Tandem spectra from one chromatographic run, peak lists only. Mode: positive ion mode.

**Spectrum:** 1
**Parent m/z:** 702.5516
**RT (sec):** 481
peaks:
(184.0732 33)
(226.9511 6)
(670.5268 100)
(671.5302 53)
(672.5305 8)
(700.5399 3)
(702.5491 4)
$$$$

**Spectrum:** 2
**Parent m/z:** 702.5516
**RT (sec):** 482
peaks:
(184.0741 44)
(226.9489 4)
(414.2880 3)
(474.3812 4)
(670.5262 100)
(671.5298 52)
(672.5297 13)
(700.5287 3)
(702.5579 5)
$$$$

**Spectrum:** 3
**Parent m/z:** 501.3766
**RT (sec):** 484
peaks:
(123.1156 3)
(158.9635 4)
(226.9530 6)
(430.3760 5)
(501.3770 100)
$$$$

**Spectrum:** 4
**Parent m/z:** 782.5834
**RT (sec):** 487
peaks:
(184.0738 7)
(226.9509 2)
(378.9161 2)
(446.9046 2)
(747.5578 8)
(748.5681 3)
(750.5435 8)
(751.5522 3)
(782.5779 100)
$$$$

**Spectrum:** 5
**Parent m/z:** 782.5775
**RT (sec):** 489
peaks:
(184.0750 15)
(747.5624 7)
(748.5701 4)
(750.5506 4)
(751.5621 5)
(782.5803 100)
$$$$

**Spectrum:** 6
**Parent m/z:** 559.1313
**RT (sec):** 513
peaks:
(184.8880 10)
(198.9759 6)
(216.9215 4)
(242.8492 5)
(465.2346 6)
(557.2881 4)
(559.1309 100)
$$$$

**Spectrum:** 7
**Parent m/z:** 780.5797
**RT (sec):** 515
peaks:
(128.9535 4)
(184.0729 11)
(200.9510 5)
(539.2480 4)
(760.5961 4)
(777.6118 3)
(778.6060 7)
(780.5771 100)
$$$$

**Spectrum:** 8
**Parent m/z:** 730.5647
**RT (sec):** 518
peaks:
(100.1145 2)
(184.0736 17)
(446.3445 2)
(507.3652 7)
(520.3611 2)
(698.5605 5)
(730.5627 100)
$$$$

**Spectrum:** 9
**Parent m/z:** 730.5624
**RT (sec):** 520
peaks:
(100.1112 2)
(184.0738 6)
(507.3598 4)
(520.3632 2)
(698.5533 4)
(730.5617 100)
$$$$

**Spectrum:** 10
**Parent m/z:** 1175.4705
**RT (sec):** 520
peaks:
(587.2300 66)
(588.2335 28)
(589.2445 100)
(590.2480 37)
(591.2502 8)
$$$$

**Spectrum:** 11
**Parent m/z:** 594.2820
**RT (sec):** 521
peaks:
(320.8654 6)
(326.3107 10)
(460.2273 11)
(487.2385 10)
(505.2337 6)
(515.2352 20)
(531.2437 9)
(533.2545 35)
(534.2654 13)
(547.2617 15)
(590.2468 6)
(591.2512 100)
(592.2513 22)
(594.2781 64)
$$$$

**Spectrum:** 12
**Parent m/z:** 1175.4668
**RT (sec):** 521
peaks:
(587.2291 100)
(588.2318 39)
(589.2437 89)
(590.2471 34)
(591.2477 5)
$$$$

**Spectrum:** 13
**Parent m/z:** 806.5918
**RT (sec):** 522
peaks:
(100.1117 1)
(144.1020 1)
(184.0754 7)
(502.3565 2)
(520.3649 2)
(522.3805 2)
(631.1873 2)
(633.2017 1)
(804.5738 1)
(806.5925 100)
$$$$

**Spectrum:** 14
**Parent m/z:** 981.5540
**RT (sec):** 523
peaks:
(347.0983 1)
(679.3289 7)
(680.3344 2)
(705.3436 3)
(706.3478 1)
(819.5043 1)
(981.5538 100)
$$$$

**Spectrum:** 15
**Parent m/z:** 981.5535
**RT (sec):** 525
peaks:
(517.2793 1)
(679.3294 8)
(680.3333 3)
(681.3350 1)
(705.3475 3)
(706.3516 1)
(819.4995 1)
(820.5017 1)
(981.5540 100)
$$$$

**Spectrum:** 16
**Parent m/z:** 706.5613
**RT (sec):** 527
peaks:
(184.0735 13)
(184.8893 3)
(429.3536 2)
(436.2716 3)
(704.5392 5)
(706.5612 100)
$$$$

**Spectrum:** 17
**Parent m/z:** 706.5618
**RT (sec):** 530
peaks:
(184.0739 16)
(184.8934 3)
(226.9504 3)
(446.3574 3)
(704.5527 5)
(706.5613 100)
$$$$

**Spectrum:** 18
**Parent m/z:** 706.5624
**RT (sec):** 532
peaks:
(184.0733 13)
(704.5455 9)
(706.5619 100)
$$$$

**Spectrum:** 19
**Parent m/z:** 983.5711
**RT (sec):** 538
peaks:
(679.3360 1)
(681.3470 5)
(682.3477 2)
(705.3439 2)
(706.3516 1)
(707.3648 1)
(821.5162 1)
(981.5540 4)
(983.5698 100)
$$$$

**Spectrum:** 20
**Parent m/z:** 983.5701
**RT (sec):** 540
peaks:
(347.0958 1)
(681.3452 7)
(682.3510 2)
(683.3495 1)
(705.3493 2)
(706.3566 1)
(707.3504 1)
(821.5193 1)
(822.5215 1)
(981.5524 2)
(983.5705 100)
$$$$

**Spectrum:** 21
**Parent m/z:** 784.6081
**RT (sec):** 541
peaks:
(144.1021 1)
(184.0739 3)
(480.3659 1)
(498.3756 2)
(504.3597 1)
(522.3801 2)
(677.5086 1)
(678.5154 3)
(679.5217 1)
(782.5933 26)
(784.6080 100)
$$$$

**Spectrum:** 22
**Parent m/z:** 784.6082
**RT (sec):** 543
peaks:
(119.0850 1)
(144.1038 1)
(184.0751 2)
(480.3686 1)
(498.3798 1)
(504.3681 1)
(522.3817 2)
(523.3831 1)
(678.5092 1)
(782.5936 14)
(784.6091 100)
$$$$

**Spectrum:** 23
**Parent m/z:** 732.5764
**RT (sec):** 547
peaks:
(100.1131 1)
(144.1013 2)
(184.0739 5)
(428.3349 2)
(446.3511 4)
(496.3625 1)
(498.3804 1)
(504.3673 2)
(522.3812 2)
(524.3967 1)
(627.4935 4)
(628.4954 2)
(730.5594 4)
(732.5768 100)
$$$$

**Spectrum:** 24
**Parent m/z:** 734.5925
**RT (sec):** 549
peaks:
(144.1008 2)
(184.0743 3)
(732.4658 3)
(732.5772 66)
(734.5927 100)
$$$$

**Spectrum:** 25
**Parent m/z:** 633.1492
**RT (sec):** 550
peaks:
(145.0506 2)
(184.8881 3)
(299.0615 3)
(357.0702 3)
(361.2736 2)
(633.1495 100)
$$$$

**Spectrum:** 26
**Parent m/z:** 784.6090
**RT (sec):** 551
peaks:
(100.1113 1)
(144.1011 1)
(184.0746 2)
(480.3703 2)
(498.3812 1)
(504.3663 1)
(522.3797 2)
(523.3860 1)
(678.5151 1)
(781.4882 1)
(782.4871 1)
(782.5920 6)
(784.6089 100)
$$$$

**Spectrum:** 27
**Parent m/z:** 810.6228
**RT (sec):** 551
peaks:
(522.3816 3)
(808.6088 86)
(810.6229 100)
$$$$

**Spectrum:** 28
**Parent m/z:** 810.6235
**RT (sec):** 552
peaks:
(184.0738 3)
(522.3798 4)
(808.6088 85)
(810.6230 100)
$$$$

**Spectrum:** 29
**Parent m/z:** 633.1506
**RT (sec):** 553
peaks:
(184.8923 2)
(223.0634 3)
(287.0078 2)
(357.0786 3)
(633.1507 100)
$$$$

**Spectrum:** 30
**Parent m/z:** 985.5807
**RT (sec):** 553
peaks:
(653.5187 2)
(679.3286 3)
(681.3431 5)
(682.3559 2)
(683.3565 2)
(707.3578 5)
(708.3617 2)
(981.5543 3)
(982.5562 3)
(983.5674 54)
(985.5842 100)
$$$$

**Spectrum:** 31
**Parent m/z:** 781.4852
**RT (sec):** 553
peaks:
(100.1123 12)
(144.1033 16)
(184.0736 25)
(480.3675 14)
(498.3808 15)
(503.2610 17)
(504.3696 17)
(517.2861 16)
(522.3788 40)
(523.3799 12)
(677.5118 45)
(678.5143 20)
(679.5236 19)
(781.4858 100)
$$$$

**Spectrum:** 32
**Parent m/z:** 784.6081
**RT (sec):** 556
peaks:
(144.1027 1)
(184.0742 3)
(480.3707 1)
(498.3827 1)
(504.3647 1)
(522.3814 2)
(523.3886 1)
(678.5164 1)
(679.5263 2)
(680.5311 1)
(781.4865 3)
(782.4886 2)
(782.5927 7)
(784.6089 100)
$$$$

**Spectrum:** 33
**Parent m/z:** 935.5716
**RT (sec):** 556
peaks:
(365.1132 1)
(657.3452 5)
(658.3431 2)
(681.3381 3)
(682.3463 2)
(769.5006 1)
(770.4781 1)
(773.5184 2)
(774.5073 1)
(793.4824 1)
(935.5700 100)
$$$$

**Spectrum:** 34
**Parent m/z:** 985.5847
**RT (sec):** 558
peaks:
(681.3462 5)
(682.3441 2)
(683.3475 1)
(707.3652 2)
(708.3666 1)
(823.5371 1)
(983.5681 2)
(985.5851 100)
$$$$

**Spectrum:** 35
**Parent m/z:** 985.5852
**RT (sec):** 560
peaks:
(517.2808 1)
(543.2932 1)
(681.3446 5)
(682.3492 3)
(683.3604 1)
(707.3652 2)
(732.5850 1)
(819.5009 28)
(820.5038 14)
(821.5123 3)
(823.5300 2)
(983.5676 6)
(985.5856 100)
$$$$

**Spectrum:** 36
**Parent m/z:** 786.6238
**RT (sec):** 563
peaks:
(184.0739 1)
(522.3801 2)
(680.5302 3)
(784.6083 37)
(786.6238 100)
$$$$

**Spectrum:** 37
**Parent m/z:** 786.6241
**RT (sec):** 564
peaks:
(144.1022 1)
(482.3846 1)
(500.3932 1)
(504.3688 1)
(522.3809 2)
(523.3821 1)
(680.5317 1)
(784.6085 25)
(786.6240 100)
$$$$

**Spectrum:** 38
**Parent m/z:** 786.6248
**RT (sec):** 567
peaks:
(100.1117 1)
(144.1015 1)
(482.3829 1)
(500.3955 1)
(504.3689 1)
(522.3795 2)
(523.3808 1)
(680.5295 1)
(783.5046 1)
(784.5052 1)
(784.6077 16)
(786.6239 100)
$$$$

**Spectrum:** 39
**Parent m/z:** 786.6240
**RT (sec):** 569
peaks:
(100.1115 1)
(144.1023 1)
(482.3856 1)
(500.3952 1)
(504.3702 1)
(522.3805 2)
(523.3806 1)
(680.5317 1)
(784.6088 16)
(786.6245 100)
$$$$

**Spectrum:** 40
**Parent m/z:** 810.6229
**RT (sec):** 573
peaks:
(184.0740 5)
(506.3875 2)
(522.3802 5)
(705.5430 12)
(706.5412 5)
(808.6080 66)
(810.6231 100)
$$$$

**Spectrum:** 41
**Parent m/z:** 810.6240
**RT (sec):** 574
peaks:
(164.0084 2)
(184.0730 4)
(522.3819 4)
(667.4748 3)
(668.4744 2)
(705.5425 11)
(706.5409 5)
(808.4858 2)
(808.6077 63)
(810.6232 100)
$$$$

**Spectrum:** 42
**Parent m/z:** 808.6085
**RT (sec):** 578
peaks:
(144.1010 3)
(164.0083 3)
(184.0755 6)
(504.3685 4)
(506.3795 2)
(508.4009 2)
(522.3787 7)
(667.4703 7)
(668.4738 3)
(705.5436 16)
(706.5488 9)
(707.5677 2)
(806.5844 4)
(808.6085 100)
$$$$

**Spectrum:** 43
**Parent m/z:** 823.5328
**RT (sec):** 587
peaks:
(119.0858 1)
(184.0741 1)
(284.8175 1)
(361.2752 1)
(517.2765 1)
(519.2933 12)
(520.2967 2)
(521.3019 1)
(523.3287 1)
(545.3068 9)
(546.3132 3)
(547.3173 1)
(821.5165 9)
(823.5325 100)
$$$$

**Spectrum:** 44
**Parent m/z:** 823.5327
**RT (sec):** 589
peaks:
(133.1009 1)
(184.0735 1)
(335.2587 1)
(359.2568 1)
(361.2758 1)
(517.2844 1)
(519.2946 11)
(520.2969 3)
(521.2956 1)
(545.3091 10)
(546.3125 4)
(547.3148 1)
(821.5181 4)
(823.5327 100)
$$$$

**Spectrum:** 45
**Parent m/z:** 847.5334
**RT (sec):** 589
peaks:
(184.0745 4)
(284.8133 2)
(347.0946 1)
(352.7989 1)
(359.2605 1)
(543.2941 12)
(544.2949 3)
(545.3108 14)
(546.3126 7)
(680.5217 1)
(681.5472 1)
(847.5308 100)
$$$$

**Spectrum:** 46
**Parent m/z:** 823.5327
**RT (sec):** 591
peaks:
(81.0687 1)
(127.0380 1)
(184.0719 1)
(361.2778 1)
(517.2809 2)
(518.2834 1)
(519.2928 11)
(520.2980 4)
(521.3024 1)
(545.3093 7)
(546.3120 2)
(547.3217 1)
(821.5173 6)
(823.5322 100)
$$$$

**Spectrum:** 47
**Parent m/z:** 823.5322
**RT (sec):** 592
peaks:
(203.0530 1)
(335.2597 1)
(517.2780 2)
(519.2930 14)
(520.2983 4)
(521.3035 2)
(545.3087 7)
(546.3129 3)
(547.3210 1)
(821.5085 2)
(823.5328 100)
$$$$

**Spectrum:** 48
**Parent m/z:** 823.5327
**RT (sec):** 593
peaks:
(185.0419 1)
(335.2600 1)
(497.3107 1)
(517.2793 1)
(519.2932 13)
(520.2961 4)
(521.3089 3)
(522.3095 1)
(543.2931 1)
(545.3091 8)
(546.3112 2)
(547.3150 1)
(823.5327 100)
$$$$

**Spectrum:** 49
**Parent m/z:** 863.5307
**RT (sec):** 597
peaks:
(190.9022 4)
(335.2570 2)
(336.2633 2)
(361.2816 2)
(559.2926 20)
(560.2923 5)
(561.2965 1)
(687.4963 6)
(705.5320 2)
(863.5289 100)
$$$$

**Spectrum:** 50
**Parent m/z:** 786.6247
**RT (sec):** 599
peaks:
(184.0717 1)
(284.8139 2)
(482.3889 1)
(500.3964 1)
(504.3666 1)
(522.3846 2)
(523.3816 1)
(645.4908 1)
(680.5289 2)
(681.5375 3)
(682.5468 1)
(783.5892 1)
(784.6091 10)
(786.6234 100)
$$$$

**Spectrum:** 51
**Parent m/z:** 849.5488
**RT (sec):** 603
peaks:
(284.8174 7)
(285.8169 4)
(342.7741 8)
(347.0909 5)
(352.8061 4)
(545.3104 26)
(546.3124 6)
(547.3149 3)
(680.5291 4)
(847.5263 5)
(849.5505 100)
$$$$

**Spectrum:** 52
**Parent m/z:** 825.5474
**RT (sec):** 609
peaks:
(158.9641 3)
(361.2730 6)
(519.2899 5)
(521.3085 11)
(522.3101 3)
(545.3083 5)
(546.3096 4)
(547.3189 5)
(657.4549 5)
(657.5453 10)
(658.5519 4)
(822.5241 3)
(823.5278 7)
(825.5494 100)
$$$$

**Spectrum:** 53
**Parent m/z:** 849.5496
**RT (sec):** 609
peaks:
(284.8172 5)
(342.7735 5)
(347.0940 6)
(352.7997 4)
(545.3096 25)
(546.3109 6)
(547.3203 2)
(679.5302 2)
(849.5496 100)
$$$$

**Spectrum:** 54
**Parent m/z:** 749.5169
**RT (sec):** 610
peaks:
(190.9018 1)
(284.8161 1)
(337.2754 1)
(469.2811 7)
(470.2833 1)
(495.2932 5)
(496.2927 1)
(521.3085 12)
(522.3112 3)
(523.3217 1)
(709.3782 8)
(710.3828 5)
(711.3779 4)
(749.5177 100)
$$$$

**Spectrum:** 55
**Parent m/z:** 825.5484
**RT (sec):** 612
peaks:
(184.0727 1)
(216.9233 1)
(284.8157 1)
(337.2779 2)
(521.3107 12)
(522.3120 4)
(523.3156 2)
(545.3097 7)
(546.3129 2)
(547.3202 1)
(657.5407 2)
(823.5333 1)
(825.5477 100)
$$$$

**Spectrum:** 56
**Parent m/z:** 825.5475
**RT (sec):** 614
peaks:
(284.8133 3)
(337.2762 2)
(347.1009 1)
(352.8032 2)
(361.2740 1)
(519.2930 2)
(521.3068 11)
(522.3081 5)
(545.3079 9)
(546.3104 4)
(657.5455 3)
(823.5403 2)
(825.5482 100)
$$$$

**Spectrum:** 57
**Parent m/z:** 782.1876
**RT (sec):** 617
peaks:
(90.9761 5)
(158.9647 4)
(277.1440 4)
(284.8140 15)
(678.5405 4)
(679.5250 23)
(680.5356 22)
(681.5359 17)
(683.5499 5)
(779.5364 5)
(782.1877 100)
$$$$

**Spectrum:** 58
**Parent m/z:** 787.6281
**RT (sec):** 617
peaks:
(190.9040 4)
(284.8139 16)
(285.8144 4)
(504.3747 4)
(620.4283 4)
(647.4989 3)
(681.5414 11)
(682.5408 6)
(683.5587 5)
(784.1786 10)
(784.6049 17)
(785.1828 7)
(785.6054 9)
(787.6258 100)
$$$$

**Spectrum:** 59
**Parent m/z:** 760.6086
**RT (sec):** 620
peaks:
(90.9750 1)
(144.1014 2)
(226.9513 1)
(474.3849 2)
(504.3660 1)
(655.5319 5)
(656.5354 3)
(657.5449 23)
(658.5494 13)
(659.5482 2)
(701.5307 3)
(702.5276 1)
(758.5976 7)
(760.6075 100)
$$$$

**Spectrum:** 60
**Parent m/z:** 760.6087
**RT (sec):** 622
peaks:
(95.0847 2)
(190.9020 1)
(456.3705 2)
(474.3786 3)
(504.3579 1)
(655.5291 7)
(656.5292 3)
(657.5421 33)
(658.5467 15)
(659.5456 2)
(701.5288 3)
(702.5303 1)
(758.5951 8)
(760.6105 100)
$$$$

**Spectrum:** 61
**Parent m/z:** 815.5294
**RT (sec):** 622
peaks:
(313.2776 1)
(483.2895 1)
(511.2879 10)
(512.2899 3)
(522.3799 1)
(559.2864 9)
(560.2925 4)
(561.2930 1)
(639.4984 4)
(640.4891 1)
(812.6406 16)
(813.5379 2)
(813.6429 11)
(815.5283 100)
$$$$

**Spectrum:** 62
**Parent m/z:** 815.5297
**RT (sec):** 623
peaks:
(184.0739 2)
(339.2918 4)
(511.2926 8)
(512.2913 3)
(515.3260 2)
(522.3812 2)
(559.2906 13)
(560.2863 3)
(639.4976 5)
(643.5308 2)
(811.6174 2)
(812.6419 41)
(813.6436 27)
(815.5275 100)
$$$$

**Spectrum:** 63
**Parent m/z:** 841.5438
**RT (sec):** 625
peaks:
(509.3072 1)
(531.2943 1)
(537.3047 9)
(538.3093 3)
(559.2874 11)
(560.2896 3)
(561.2957 1)
(665.5115 4)
(666.5160 2)
(707.5214 1)
(775.5338 2)
(838.5128 2)
(839.5060 1)
(841.5435 100)
$$$$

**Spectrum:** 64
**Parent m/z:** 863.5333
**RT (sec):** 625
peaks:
(135.0025 1)
(190.9026 10)
(216.9223 2)
(226.9493 2)
(327.2242 2)
(559.2810 7)
(560.2878 2)
(581.2728 10)
(582.2733 4)
(801.5540 2)
(845.5197 2)
(846.5141 2)
(863.5255 100)
$$$$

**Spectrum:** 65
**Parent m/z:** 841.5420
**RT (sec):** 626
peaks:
(199.0208 1)
(361.2738 1)
(509.3090 1)
(531.2918 1)
(537.3039 9)
(538.3076 3)
(559.2888 11)
(560.2927 4)
(665.5108 5)
(666.5123 2)
(775.5359 2)
(838.5109 3)
(839.5303 1)
(841.5428 100)
$$$$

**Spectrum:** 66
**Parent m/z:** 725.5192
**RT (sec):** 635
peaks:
(158.9627 4)
(216.9217 3)
(226.9516 4)
(284.8183 4)
(285.2433 7)
(313.2724 4)
(339.2896 3)
(469.2767 13)
(470.2818 4)
(497.3120 14)
(498.3127 4)
(685.4413 10)
(686.4431 5)
(725.5164 100)
$$$$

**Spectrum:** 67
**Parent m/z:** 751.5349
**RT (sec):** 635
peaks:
(243.0850 1)
(339.2896 1)
(469.2787 5)
(470.2831 2)
(495.2935 6)
(496.2959 2)
(497.3081 3)
(498.3124 1)
(523.3251 9)
(524.3275 3)
(525.3320 1)
(751.5327 100)
$$$$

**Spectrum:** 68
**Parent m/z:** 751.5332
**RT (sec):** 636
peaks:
(285.2428 1)
(311.2617 1)
(339.2920 1)
(469.2782 4)
(470.2811 1)
(495.2924 6)
(496.2972 2)
(497.3081 3)
(498.3166 1)
(523.3240 8)
(524.3286 2)
(525.3289 1)
(751.5326 100)
$$$$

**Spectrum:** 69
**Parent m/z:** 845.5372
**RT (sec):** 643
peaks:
(216.9239 7)
(226.9536 4)
(355.0718 5)
(497.3079 4)
(521.3117 6)
(777.5486 100)
(778.5562 50)
(779.5573 12)
(843.5552 7)
$$$$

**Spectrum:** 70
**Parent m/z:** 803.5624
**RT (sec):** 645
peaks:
(158.9651 1)
(184.8911 1)
(185.0439 2)
(200.9526 1)
(226.9535 4)
(265.2542 1)
(521.3090 4)
(522.3110 4)
(523.3240 12)
(524.3234 4)
(629.5125 2)
(801.4119 1)
(801.5677 1)
(803.5630 100)
$$$$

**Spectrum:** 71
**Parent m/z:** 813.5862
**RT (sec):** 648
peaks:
(90.9750 2)
(216.9238 13)
(226.9542 5)
(342.7758 2)
(810.6221 6)
(811.6164 2)
(813.5858 100)
$$$$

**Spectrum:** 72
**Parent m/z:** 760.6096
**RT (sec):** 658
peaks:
(158.9628 17)
(216.9213 21)
(218.9185 7)
(226.9523 41)
(522.3804 8)
(655.5273 23)
(656.5327 13)
(657.5438 74)
(658.5472 24)
(659.5479 9)
(701.5472 8)
(702.5279 8)
(758.5921 30)
(760.6062 100)
$$$$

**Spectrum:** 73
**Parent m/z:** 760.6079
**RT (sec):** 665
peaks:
(90.9742 6)
(158.9643 6)
(216.9240 27)
(218.9207 17)
(226.9533 53)
(352.8995 13)
(522.3782 6)
(655.5256 15)
(656.5219 13)
(657.5448 91)
(658.5481 33)
(701.5292 14)
(758.5915 25)
(760.6066 100)
$$$$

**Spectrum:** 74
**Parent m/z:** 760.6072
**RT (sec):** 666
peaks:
(158.9634 20)
(216.9217 15)
(218.9203 8)
(226.9520 49)
(352.8014 6)
(352.8941 7)
(420.8841 8)
(655.5279 13)
(656.5443 6)
(657.5441 58)
(658.5450 30)
(659.5422 6)
(758.5908 21)
(760.6071 100)
$$$$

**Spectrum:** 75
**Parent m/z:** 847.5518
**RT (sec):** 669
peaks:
(497.3106 3)
(523.3239 5)
(779.5639 100)
(780.5676 48)
(781.5717 13)
(782.5720 3)
$$$$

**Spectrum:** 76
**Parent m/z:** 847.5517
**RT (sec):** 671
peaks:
(497.3072 3)
(523.3247 7)
(779.5648 100)
(780.5677 49)
(781.5714 13)
(782.5735 3)
$$$$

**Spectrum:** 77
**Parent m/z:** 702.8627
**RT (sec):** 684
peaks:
(90.9762 9)
(158.9644 26)
(200.9544 4)
(226.9523 100)
(227.9545 4)
(294.9391 7)
(362.9250 15)
(430.9141 6)
$$$$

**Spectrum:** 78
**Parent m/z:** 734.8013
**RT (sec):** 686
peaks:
(90.9749 7)
(158.9643 26)
(226.9523 100)
(227.9557 4)
(294.9392 6)
(362.9286 14)
(430.9170 4)
(691.5213 3)
(732.5797 4)
$$$$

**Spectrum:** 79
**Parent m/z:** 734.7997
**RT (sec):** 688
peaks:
(90.9757 3)
(158.9641 24)
(200.9538 4)
(226.9518 100)
(294.9403 4)
(362.9246 11)
$$$$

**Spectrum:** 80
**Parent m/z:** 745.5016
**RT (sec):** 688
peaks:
(83.0595 100)
(90.9743 5)
(158.9621 10)
(200.9525 47)
(226.9503 24)
(270.9793 8)
(336.9293 19)
(362.9271 8)
(445.2856 4)
(643.5235 4)
(685.4237 11)
(745.4971 15)
$$$$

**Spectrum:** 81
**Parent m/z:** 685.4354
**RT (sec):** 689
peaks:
(226.9515 1)
(685.4359 100)
$$$$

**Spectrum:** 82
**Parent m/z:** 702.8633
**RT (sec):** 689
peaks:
(90.9763 7)
(158.9648 21)
(226.9523 100)
(294.9374 4)
(362.9272 15)
(430.9174 4)
$$$$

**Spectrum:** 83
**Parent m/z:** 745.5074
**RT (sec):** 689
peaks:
(83.0597 100)
(135.0014 5)
(158.9641 9)
(200.9536 33)
(216.9252 5)
(226.9513 23)
(270.9826 4)
(336.9271 14)
(404.9145 4)
(472.8979 4)
(685.4372 7)
(686.4534 4)
(742.6364 3)
(745.5015 14)
$$$$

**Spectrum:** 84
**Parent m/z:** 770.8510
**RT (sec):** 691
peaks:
(90.9766 6)
(158.9645 20)
(226.9514 100)
(227.9554 4)
(294.9380 8)
(362.9270 23)
(430.9113 9)
(767.6572 3)
$$$$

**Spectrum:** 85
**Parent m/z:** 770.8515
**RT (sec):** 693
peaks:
(90.9760 6)
(158.9643 17)
(226.9521 100)
(227.9558 4)
(294.9405 9)
(362.9256 28)
(430.9160 10)
$$$$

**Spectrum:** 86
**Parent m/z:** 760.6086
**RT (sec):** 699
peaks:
(158.9635 23)
(200.9539 12)
(216.9227 26)
(218.9226 12)
(226.9513 80)
(352.8951 20)
(362.9271 9)
(655.5330 9)
(657.5439 100)
(658.5448 29)
(659.5535 10)
(701.5342 12)
(758.5990 14)
(760.6093 64)
$$$$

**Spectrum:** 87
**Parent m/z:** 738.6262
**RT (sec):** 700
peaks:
(144.1033 1)
(158.9645 6)
(226.9525 20)
(227.9547 1)
(294.9388 1)
(362.9275 4)
(430.9193 1)
(456.3767 1)
(474.3824 2)
(483.3807 1)
(691.5094 2)
(692.5064 1)
(736.6078 14)
(738.6257 100)
$$$$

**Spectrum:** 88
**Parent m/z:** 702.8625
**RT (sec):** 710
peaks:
(90.9763 6)
(158.9646 22)
(226.9519 100)
(227.9553 4)
(294.9395 5)
(362.9260 13)
(430.9152 4)
$$$$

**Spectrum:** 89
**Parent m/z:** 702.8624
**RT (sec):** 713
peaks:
(90.9761 6)
(158.9642 25)
(226.9519 100)
(227.9549 5)
(294.9406 6)
(362.9266 14)
(430.9150 7)
$$$$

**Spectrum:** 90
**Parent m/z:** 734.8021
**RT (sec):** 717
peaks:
(90.9760 9)
(158.9643 22)
(226.9522 100)
(227.9561 3)
(294.9381 4)
(362.9262 16)
(430.9126 7)
$$$$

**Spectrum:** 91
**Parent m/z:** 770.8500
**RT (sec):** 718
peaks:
(90.9758 6)
(158.9644 20)
(226.9523 100)
(227.9554 5)
(294.9415 6)
(362.9267 24)
(430.9140 13)
$$$$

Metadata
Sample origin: Kyphosus hawaiiensis
Acquired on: maXis
Preparation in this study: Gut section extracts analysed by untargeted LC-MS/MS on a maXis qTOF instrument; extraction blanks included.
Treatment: Sargassum diet
Setting: farmed
Material: stomach
Data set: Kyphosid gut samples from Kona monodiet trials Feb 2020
